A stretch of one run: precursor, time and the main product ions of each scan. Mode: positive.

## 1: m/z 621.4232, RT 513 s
57.0707 | 2
74.0970 | 100
75.1003 | 3
137.8746 | 2
147.1861 | 5
183.1623 | 46
185.1593 | 10
621.4171 | 17

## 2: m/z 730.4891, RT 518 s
57.0705 | 3
74.0971 | 100
147.1857 | 15
183.1624 | 98
185.1595 | 17
218.1561 | 14
218.9920 | 3
268.2314 | 3
292.2301 | 4
303.3430 | 3
332.3938 | 2
553.2236 | 3
579.2084 | 3

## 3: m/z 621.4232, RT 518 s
57.0707 | 3
58.9207 | 2
61.0549 | 2
74.0971 | 100
147.1859 | 6
183.1623 | 42
185.1588 | 8
185.7847 | 2
289.1608 | 2

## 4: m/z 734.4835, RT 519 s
59.0226 | 5
74.0971 | 100
115.1299 | 7
144.8578 | 5
147.1860 | 8
183.1624 | 38
185.1589 | 40
216.9351 | 5
216.9560 | 42
303.3218 | 12

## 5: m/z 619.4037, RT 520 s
74.0971 | 29
94.0681 | 1
126.0994 | 1
147.1859 | 4
154.8447 | 1
183.1626 | 18
619.4031 | 100

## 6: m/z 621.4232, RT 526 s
74.0970 | 100
77.9263 | 3
147.1857 | 8
163.9267 | 3
183.1622 | 42
185.1592 | 11
223.1562 | 5
243.2837 | 4
574.7764 | 4

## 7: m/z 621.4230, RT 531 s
74.0971 | 100
147.1855 | 7
183.1624 | 42
185.1599 | 11
396.0299 | 2

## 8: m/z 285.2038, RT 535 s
59.0500 | 5
81.0704 | 4
88.9555 | 6
93.0702 | 4
95.0854 | 7
143.0858 | 6
145.1009 | 6
155.0858 | 5
157.1011 | 6
159.1172 | 7
161.9902 | 4
171.0805 | 7
183.1169 | 13
187.1117 | 6
197.1333 | 9
211.1114 | 6
211.1487 | 8
225.1267 | 11
225.1644 | 8
239.1412 | 7
240.2321 | 9
267.1387 | 8
267.1730 | 10
285.2066 | 100

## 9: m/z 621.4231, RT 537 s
74.0971 | 100
75.1006 | 3
147.1854 | 10
183.1625 | 45
185.1591 | 10

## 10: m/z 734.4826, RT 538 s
74.0971 | 100
147.1860 | 10
183.1622 | 47
185.1590 | 49
303.3215 | 5
332.1127 | 5
412.0987 | 5

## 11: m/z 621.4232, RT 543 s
57.0706 | 3
74.0971 | 100
75.1000 | 2
88.9074 | 2
147.1857 | 9
183.1624 | 48
185.1587 | 12
220.0351 | 5
259.1484 | 2

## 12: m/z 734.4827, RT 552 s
74.0971 | 100
147.1861 | 12
183.1625 | 45
185.1591 | 41
254.8575 | 6

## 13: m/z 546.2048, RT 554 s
57.0708 | 8
73.0475 | 21
74.0971 | 100
91.0580 | 25
96.0909 | 3
107.0526 | 10
344.9764 | 53
360.9726 | 4
367.9949 | 4
431.0322 | 10
488.3383 | 4

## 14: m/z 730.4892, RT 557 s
74.0971 | 100
147.1863 | 13
183.1625 | 85
185.1591 | 20
292.2296 | 4
294.2237 | 3
303.3377 | 3
355.9877 | 2
374.0951 | 3
401.2930 | 3
500.3865 | 2
514.0438 | 3

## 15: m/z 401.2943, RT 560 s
69.0703 | 3
74.0971 | 100
95.0861 | 4
109.0647 | 2
131.0856 | 2
135.1174 | 2
147.1853 | 3
161.0961 | 3
183.1625 | 12
343.1312 | 7
401.2888 | 11

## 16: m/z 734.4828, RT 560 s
51.0820 | 4
59.0499 | 14
64.0834 | 5
74.0971 | 100
80.0952 | 6
147.1852 | 15
183.1622 | 51
185.1594 | 41
220.8976 | 11
303.3261 | 6

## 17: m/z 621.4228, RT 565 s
74.0970 | 100
147.1860 | 10
183.1625 | 46
185.1589 | 11
199.1606 | 3
221.1413 | 6
303.3313 | 3
421.9594 | 2
621.4197 | 5

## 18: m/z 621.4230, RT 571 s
57.0706 | 2
73.0474 | 4
74.0971 | 100
91.0578 | 4
147.1861 | 9
183.1624 | 47
185.1597 | 13
419.9938 | 5
536.8075 | 2

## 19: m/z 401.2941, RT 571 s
57.0707 | 4
69.0701 | 2
74.0971 | 100
80.9484 | 3
81.0704 | 3
93.0702 | 3
107.0856 | 3
119.0858 | 3
122.0176 | 2
131.0865 | 3
147.1861 | 5
149.0973 | 4
157.1018 | 3
175.1543 | 2
183.1181 | 3
183.1618 | 13
186.9946 | 2
197.1332 | 2
219.1028 | 7
225.1270 | 3
303.3289 | 3
343.1307 | 19

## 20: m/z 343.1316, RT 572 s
57.0706 | 5
74.0970 | 7
81.0704 | 6
83.0499 | 4
83.0860 | 4
85.1016 | 4
95.0860 | 8
98.9976 | 4
105.0702 | 5
107.0866 | 6
119.0861 | 6
121.0653 | 4
131.0857 | 5
133.1018 | 5
145.1023 | 6
159.1165 | 5
167.0879 | 4
169.0993 | 4
171.1164 | 5
182.1327 | 5
220.7924 | 8
223.1479 | 5
283.1688 | 5
297.1837 | 7
343.1314 | 100

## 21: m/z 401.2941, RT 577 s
57.0705 | 4
67.0546 | 4
74.0970 | 100
80.9481 | 7
119.0856 | 3
123.0807 | 3
147.1852 | 5
171.1162 | 3
173.0951 | 2
183.1621 | 10
211.1486 | 2
217.9687 | 3
219.0940 | 10
282.2776 | 9
343.1336 | 17
348.0508 | 3
349.0089 | 3

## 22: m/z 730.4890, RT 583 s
57.0704 | 2
74.0970 | 100
147.1856 | 15
183.1624 | 83
185.1592 | 17
292.2271 | 2
294.2278 | 3
303.3329 | 3
403.2936 | 3
409.2538 | 2
567.7881 | 2
650.4534 | 3

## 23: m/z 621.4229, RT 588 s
57.0706 | 2
74.0970 | 100
118.0665 | 2
147.1852 | 8
157.0759 | 2
183.1623 | 52
185.1596 | 12
303.3218 | 3
395.2108 | 2
621.4214 | 11

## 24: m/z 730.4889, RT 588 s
57.0705 | 2
74.0971 | 100
101.0602 | 5
147.1852 | 14
183.1624 | 83
185.1591 | 18
201.0000 | 3
292.2286 | 6
329.2611 | 2
401.2968 | 3
605.4192 | 3
650.4443 | 3

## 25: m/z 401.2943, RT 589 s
57.0707 | 7
74.0971 | 100
80.9485 | 6
93.0704 | 3
95.0860 | 2
147.1173 | 2
183.1624 | 9
343.1318 | 26

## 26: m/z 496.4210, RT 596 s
57.0707 | 12
74.0971 | 100
141.0154 | 2
201.1456 | 3
218.7454 | 13
303.3261 | 3

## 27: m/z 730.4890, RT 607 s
74.0971 | 100
147.1854 | 11
183.1625 | 83
185.1592 | 14
230.9253 | 2
253.9343 | 2
292.2271 | 3
294.2255 | 4
403.2902 | 3

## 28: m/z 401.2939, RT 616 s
57.0707 | 5
74.0970 | 100
80.9485 | 7
105.0340 | 2
114.9543 | 2
137.0969 | 2
147.1857 | 4
183.1623 | 15
219.8596 | 7
219.8814 | 3
343.1328 | 20
383.2730 | 3

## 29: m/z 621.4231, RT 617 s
57.0707 | 2
74.0971 | 100
147.1862 | 10
183.1624 | 56
185.1595 | 14
303.3418 | 2
621.4178 | 7

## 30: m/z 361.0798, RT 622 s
57.0703 | 5
69.9371 | 5
73.0866 | 5
83.9197 | 6
104.0121 | 5
184.8889 | 8
207.1171 | 9
210.9751 | 12
213.0156 | 5
217.1727 | 38
221.1316 | 10
235.1120 | 12
236.1547 | 6
249.1268 | 9
264.1497 | 13
303.3050 | 7
303.3407 | 11
317.2050 | 11
346.0573 | 7
361.0792 | 100

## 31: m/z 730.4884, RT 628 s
74.0970 | 100
147.1854 | 16
183.1624 | 88
185.1594 | 19
292.2292 | 4
294.2241 | 2
401.2950 | 3
403.2916 | 3

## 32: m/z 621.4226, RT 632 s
74.0971 | 100
147.1858 | 10
183.1625 | 55
185.1592 | 12
621.4179 | 7

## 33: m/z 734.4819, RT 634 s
73.9623 | 2
74.0971 | 100
80.9484 | 4
147.1858 | 14
183.1625 | 58
184.1663 | 2
185.1593 | 52
186.1629 | 3
222.8805 | 4
293.7753 | 3
294.2225 | 5
389.8203 | 3
403.2952 | 3
451.0377 | 2
607.3805 | 3

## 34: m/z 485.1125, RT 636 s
74.0970 | 14
80.9481 | 9
182.0935 | 5
212.2388 | 5
217.9477 | 28
303.3323 | 6
305.3343 | 5
485.1126 | 100

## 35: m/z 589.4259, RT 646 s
57.0705 | 4
74.0970 | 100
303.3427 | 2
589.4302 | 43

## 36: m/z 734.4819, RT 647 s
57.0706 | 3
73.0874 | 2
74.0970 | 100
88.9150 | 2
142.1590 | 4
147.1858 | 12
183.1624 | 44
184.1647 | 3
185.1591 | 44
186.1634 | 2
294.2251 | 5
386.2608 | 2
426.9371 | 2
484.2665 | 2

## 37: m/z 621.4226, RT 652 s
74.0971 | 100
147.1857 | 10
183.1624 | 55
185.1593 | 14

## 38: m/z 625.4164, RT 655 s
74.0970 | 100
75.1002 | 3
147.1855 | 11
171.0133 | 2
183.1624 | 23
185.1593 | 36

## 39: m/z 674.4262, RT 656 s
57.0707 | 3
74.0970 | 100
147.1857 | 12
183.1624 | 70
185.1586 | 14
222.0236 | 2
292.2301 | 2
303.3338 | 7

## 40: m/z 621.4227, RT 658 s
74.0970 | 100
147.1857 | 10
183.1624 | 48
185.1593 | 11

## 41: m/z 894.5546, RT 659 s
74.0970 | 80
147.1859 | 17
183.1625 | 100
184.1652 | 3
185.1593 | 31
292.2272 | 5
294.2257 | 5
401.2942 | 13
403.2341 | 3
403.2911 | 22
405.2881 | 4

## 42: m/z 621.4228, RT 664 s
74.0971 | 100
147.1857 | 10
183.1625 | 51
185.1595 | 11

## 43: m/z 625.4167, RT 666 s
74.0971 | 100
75.1006 | 4
147.1862 | 9
171.0138 | 3
183.1625 | 21
185.1595 | 33

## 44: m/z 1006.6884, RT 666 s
74.0971 | 100
183.1623 | 4
217.0508 | 9
303.3298 | 3
386.2733 | 14
459.3616 | 20

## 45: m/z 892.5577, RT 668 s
74.0971 | 86
133.0720 | 3
147.1862 | 12
183.1623 | 100
185.1595 | 18
187.8674 | 3
218.0448 | 14
292.2279 | 10
303.3123 | 4
401.2935 | 28
403.2895 | 15

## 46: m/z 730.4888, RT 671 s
74.0971 | 100
147.1856 | 14
183.1625 | 85
185.1595 | 17
218.1225 | 2
292.2278 | 5
294.2249 | 3
401.2923 | 2
403.2910 | 2

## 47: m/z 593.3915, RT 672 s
74.0971 | 100
147.1865 | 7
183.1628 | 45
183.8923 | 4
185.1597 | 11
310.3089 | 6

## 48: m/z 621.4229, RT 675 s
74.0970 | 100
147.1855 | 11
183.1623 | 61
185.1590 | 14
217.1419 | 2
217.1686 | 2

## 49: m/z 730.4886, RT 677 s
74.0971 | 100
147.1857 | 13
183.1624 | 97
185.1594 | 20
292.2288 | 4
294.2246 | 3
303.3175 | 2
401.2936 | 3

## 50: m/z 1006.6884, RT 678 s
74.0971 | 100
183.1627 | 3
220.1891 | 5
386.2739 | 11
459.3619 | 20

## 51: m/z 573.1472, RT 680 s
74.0970 | 61
132.0550 | 14
216.9152 | 92
250.3072 | 12
303.3263 | 27
573.1501 | 100

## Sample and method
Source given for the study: environmental samples
MS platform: Q Exactive HF
Preparation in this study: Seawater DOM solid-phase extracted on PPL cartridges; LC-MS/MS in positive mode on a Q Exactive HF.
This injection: extract: PPL solid-phase extraction; setting: incubation experiment E1; method: LC-MS/MS positive mode, Q Exactive HF; material: seawater dissolved organic matter
Title: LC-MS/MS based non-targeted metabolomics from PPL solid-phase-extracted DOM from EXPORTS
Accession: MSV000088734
